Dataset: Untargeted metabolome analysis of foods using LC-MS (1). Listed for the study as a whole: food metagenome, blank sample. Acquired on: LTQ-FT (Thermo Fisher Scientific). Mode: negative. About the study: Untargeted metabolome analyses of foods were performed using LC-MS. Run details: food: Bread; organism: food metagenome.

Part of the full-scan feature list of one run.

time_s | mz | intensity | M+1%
693 | 943.207 | 7.7e4 | -
693 | 921.204 | 7.6e4 | 35
693 | 1341.292 | 7.3e4 | -
693 | 612.651 | 6.9e4 | -
693 | 851.095 | 6.8e4 | -
693 | 563.836 | 6.6e4 | -
693 | 1237.197 | 6.5e4 | -
693 | 1124.127 | 6.4e4 | -
693 | 957.186 | 6.3e4 | -
693 | 1127.647 | 5.9e4 | -
693 | 1015.145 | 5.7e4 | -
693 | 864.249 | 5.5e4 | -
693 | 675.754 | 5.4e4 | -
693 | 520.716 | 5.4e4 | -
695 | 777.160 | 2.1e6 | 24
695 | 435.045 | 8.6e5 | 11
695 | 692.148 | 1.5e5 | -
695 | 1281.335 | 1.4e5 | 77
695 | 781.154 | 1.2e5 | 29
695 | 793.135 | 1.2e5 | 36
695 | 1046.312 | 1.0e5 | -
695 | 694.145 | 1.0e5 | -
695 | 439.039 | 8.0e4 | -
695 | 1177.240 | 7.3e4 | -
695 | 673.227 | 7.0e4 | -
695 | 1179.237 | 6.4e4 | -
695 | 560.327 | 6.3e4 | -
695 | 552.463 | 6.0e4 | -
695 | 1196.320 | 6.0e4 | -
695 | 677.025 | 5.5e4 | -
695 | 865.241 | 5.3e4 | 40
695 | 854.202 | 5.1e4 | -
698 | 881.255 | 3.1e6 | 29
698 | 1119.281 | 2.9e5 | 41
698 | 796.242 | 2.4e5 | 33
698 | 1034.266 | 1.6e5 | 43
698 | 613.847 | 1.0e5 | -
698 | 690.569 | 9.6e4 | -
698 | 962.256 | 9.5e4 | -
698 | 964.835 | 9.1e4 | -
698 | 959.692 | 8.2e4 | -
698 | 377.079 | 8.1e4 | -
698 | 750.210 | 7.8e4 | -
698 | 967.427 | 7.1e4 | -
698 | 1120.629 | 7.0e4 | -
698 | 748.650 | 6.3e4 | -
698 | 292.072 | 6.3e4 | -
698 | 747.097 | 6.2e4 | -
698 | 1122.375 | 5.4e4 | -
698 | 424.971 | 5.2e4 | -
698 | 394.620 | 5.1e4 | -
698 | 1381.110 | 4.9e4 | -
700 | 634.189 | 8.6e5 | 18
700 | 976.307 | 5.1e5 | 39
700 | 1138.362 | 1.2e5 | 40
700 | 562.955 | 9.9e4 | -
700 | 377.076 | 5.6e4 | -
700 | 281.088 | 5.4e4 | -
700 | 263.077 | 5.0e4 | -
702 | 719.201 | 1.7e7 | 27
702 | 377.085 | 1.6e7 | 10
702 | 215.033 | 3.2e5 | -
702 | 613.827 | 9.4e4 | -
704 | 858.280 | 2.3e5 | 33
704 | 341.109 | 1.1e5 | 20
704 | 721.181 | 1.1e5 | -
704 | 1062.325 | 7.2e4 | 80
704 | 690.590 | 7.1e4 | -
704 | 678.216 | 7.1e4 | -
704 | 1020.333 | 6.2e4 | 42
704 | 377.092 | 6.2e4 | -
704 | 387.115 | 5.8e4 | -
704 | 1403.441 | 5.0e4 | 104
706 | 516.163 | 1.5e5 | 21
706 | 557.150 | 1.5e5 | 18
706 | 690.578 | 6.9e4 | -
706 | 381.087 | 6.6e4 | -
706 | 650.216 | 4.8e4 | -
706 | 839.164 | 4.7e4 | -
707 | 395.096 | 5.6e4 | -
707 | 789.240 | 5.3e4 | -
710 | 439.086 | 3.7e5 | 13
710 | 763.192 | 6.2e4 | -
710 | 613.176 | 5.8e4 | 25
712 | 781.203 | 4.7e5 | 24
714 | 1061.322 | 1.8e5 | -
714 | 217.030 | 1.7e5 | 6
716 | 1205.365 | 1.2e5 | 43
717 | 341.109 | 1.3e5 | -
717 | 943.256 | 1.2e5 | 39
719 | 601.139 | 2.8e5 | 16
719 | 1223.376 | 9.9e4 | -
719 | 395.096 | 6.2e4 | -
722 | 1043.309 | 9.0e5 | 37
722 | 503.162 | 1.3e5 | 20
722 | 793.239 | 8.5e4 | 27
722 | 1105.310 | 8.1e4 | 30
722 | 451.123 | 7.1e4 | -
724 | 771.241 | 1.3e5 | 32
724 | 1178.399 | 4.7e4 | 47
